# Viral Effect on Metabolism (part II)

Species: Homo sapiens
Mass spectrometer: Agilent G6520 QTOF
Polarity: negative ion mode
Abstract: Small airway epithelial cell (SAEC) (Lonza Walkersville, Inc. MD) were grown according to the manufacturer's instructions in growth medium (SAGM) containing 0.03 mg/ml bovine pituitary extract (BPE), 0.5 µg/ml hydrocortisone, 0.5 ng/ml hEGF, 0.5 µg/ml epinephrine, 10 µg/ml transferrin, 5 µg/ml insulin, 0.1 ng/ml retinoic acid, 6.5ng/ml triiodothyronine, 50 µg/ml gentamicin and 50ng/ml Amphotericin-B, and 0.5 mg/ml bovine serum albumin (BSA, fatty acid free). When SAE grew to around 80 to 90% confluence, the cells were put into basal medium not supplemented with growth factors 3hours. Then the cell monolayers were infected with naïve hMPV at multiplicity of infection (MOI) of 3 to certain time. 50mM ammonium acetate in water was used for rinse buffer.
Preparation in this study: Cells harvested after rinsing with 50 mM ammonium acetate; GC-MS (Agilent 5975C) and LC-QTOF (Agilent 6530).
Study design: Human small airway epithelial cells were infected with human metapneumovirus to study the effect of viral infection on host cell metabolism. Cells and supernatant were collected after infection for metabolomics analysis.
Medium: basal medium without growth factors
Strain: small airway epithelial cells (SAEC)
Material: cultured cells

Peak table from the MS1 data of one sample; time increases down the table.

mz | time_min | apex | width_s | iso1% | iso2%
391.247 | 25.87 | 1.3e3 | 45 | - | -
195.033 | 25.88 | 1.3e3 | 28 | - | -
307.012 | 25.92 | 1.1e3 | 17 | - | -
263.040 | 25.93 | 1.9e3 | 30 | - | -
448.267 | 25.95 | 1.4e3 | 48 | - | -
255.026 | 25.95 | 1.3e3 | 8 | - | -
121.130 | 25.95 | 1.3e3 | 117 | - | -
210.922 | 25.97 | 3.0e3 | 9 | - | -
448.987 | 25.98 | 1.2e3 | 59 | - | -
271.078 | 26.00 | 1.9e3 | 15 | - | -
412.823 | 26.00 | 1.7e3 | 60 | - | -
354.855 | 26.00 | 1.2e3 | 132 | - | -
274.881 | 26.02 | 2.8e3 | 220 | - | -
351.092 | 26.02 | 1.1e3 | 45 | - | -
253.070 | 26.03 | 3.0e3 | 35 | - | -
196.995 | 26.03 | 2.0e3 | 27 | - | -
260.918 | 26.05 | 1.4e3 | 15 | - | -
287.047 | 26.05 | 1.2e3 | 28 | - | -
473.845 | 26.05 | 1.1e3 | 74 | - | -
311.902 | 26.07 | 1.5e3 | 72 | - | -
254.957 | 26.07 | 1.5e3 | 24 | - | -
288.911 | 26.10 | 2.1e3 | 79 | - | -
216.919 | 26.10 | 1.3e3 | 74 | - | -
327.010 | 26.12 | 1.2e3 | 7 | - | -
450.308 | 26.12 | 1.2e3 | 14 | - | -
364.889 | 26.13 | 1.6e3 | 118 | - | -
327.014 | 26.13 | 1.2e3 | 45 | - | -
391.247 | 26.17 | 1.1e3 | 23 | - | -
370.867 | 26.18 | 3.0e3 | 189 | - | -
254.906 | 26.18 | 1.6e3 | 48 | - | -
255.022 | 26.18 | 1.5e3 | 38 | - | -
198.955 | 26.18 | 1.4e3 | 52 | - | -
312.987 | 26.20 | 3.3e3 | 395 | - | -
196.905 | 26.22 | 1.7e3 | 46 | - | -
176.978 | 26.22 | 1.3e3 | 37 | - | -
180.994 | 26.23 | 1.1e3 | 14 | - | -
270.882 | 26.25 | 2.1e3 | 70 | - | -
312.900 | 26.25 | 1.5e3 | 95 | - | -
390.965 | 26.25 | 1.3e3 | 155 | - | -
249.025 | 26.27 | 3.3e3 | 38 | - | -
293.891 | 26.28 | 2.8e3 | 217 | - | -
294.890 | 26.28 | 2.5e3 | 210 | - | -
225.079 | 26.30 | 1.2e3 | 13 | - | -
132.996 | 26.32 | 1.4e3 | 18 | - | -
234.048 | 26.32 | 1.1e3 | 32 | - | -
260.919 | 26.33 | 1.4e3 | 56 | - | -
195.034 | 26.35 | 1.5e3 | 22 | - | -
263.040 | 26.37 | 1.7e3 | 5 | - | -
591.336 | 26.37 | 1.6e3 | 121 | - | -
257.925 | 26.38 | 2.8e3 | 314 | - | -
176.931 | 26.38 | 2.5e3 | 58 | - | -
214.914 | 26.40 | 2.5e3 | 275 | - | -
286.048 | 26.40 | 1.7e3 | 137 | - | -
307.014 | 26.45 | 1.5e3 | 36 | - | -
195.038 | 26.45 | 1.4e3 | 9 | - | -
297.030 | 26.47 | 1.2e3 | 39 | - | -
180.997 | 26.47 | 1.2e3 | 9 | - | -
165.138 | 26.50 | 1.1e3 | 41 | - | -
137.937 | 26.53 | 2.2e3 | 261 | - | -
232.178 | 26.53 | 1.3e3 | 8 | - | -
783.440 | 26.53 | 1.2e3 | 46 | - | -
781.470 | 26.55 | 1.3e3 | 73 | 61 | -
499.271 | 26.55 | 1.1e3 | 16 | - | -
419.266 | 26.58 | 1.1e3 | 18 | - | -
929.545 | 26.60 | 1.3e3 | 15 | 66 | -
499.280 | 26.65 | 1.3e3 | 6 | - | -
274.052 | 26.65 | 1.2e3 | 20 | - | -
272.036 | 26.67 | 1.6e3 | 12 | - | -
345.086 | 26.68 | 1.3e3 | 15 | - | -
195.033 | 26.68 | 1.3e3 | 16 | - | -
339.034 | 26.70 | 2.1e3 | 27 | - | -
474.278 | 26.70 | 1.4e3 | 8 | - | -
304.171 | 26.72 | 2.8e3 | 100 | - | -
313.236 | 26.72 | 1.1e3 | 13 | - | -
178.048 | 26.72 | 1.1e3 | 9 | - | -
419.268 | 26.73 | 2.2e3 | 4 | - | -
375.186 | 26.73 | 1.2e3 | 47 | - | -
260.921 | 26.73 | 1.1e3 | 11 | - | -
584.335 | 26.75 | 1.5e3 | 54 | - | -
566.314 | 26.75 | 1.4e3 | 15 | - | -
291.214 | 26.75 | 1.3e3 | 45 | - | -
365.231 | 26.77 | 3.0e3 | 12 | - | -
423.276 | 26.77 | 2.7e3 | 53 | 42 | -
571.245 | 26.77 | 1.6e3 | 32 | - | -
511.292 | 26.77 | 1.4e3 | 15 | - | -
537.335 | 26.77 | 1.3e3 | 10 | - | -
470.257 | 26.77 | 1.3e3 | 11 | - | -
755.457 | 26.78 | 2.8e3 | 73 | - | -
232.179 | 26.78 | 2.0e3 | 33 | - | -
420.264 | 26.78 | 1.9e3 | 7 | - | -
262.078 | 26.78 | 1.8e3 | 10 | - | -
406.248 | 26.78 | 1.8e3 | 70 | - | -
462.291 | 26.78 | 1.8e3 | 21 | - | -
757.431 | 26.78 | 1.7e3 | 32 | - | -
517.285 | 26.78 | 1.6e3 | 57 | - | -
611.344 | 26.78 | 1.4e3 | 43 | - | -
429.264 | 26.78 | 1.2e3 | 64 | - | -
608.383 | 26.80 | 2.7e3 | 80 | - | -
624.404 | 26.80 | 2.4e3 | 59 | - | -
254.023 | 26.80 | 2.3e3 | 117 | - | -
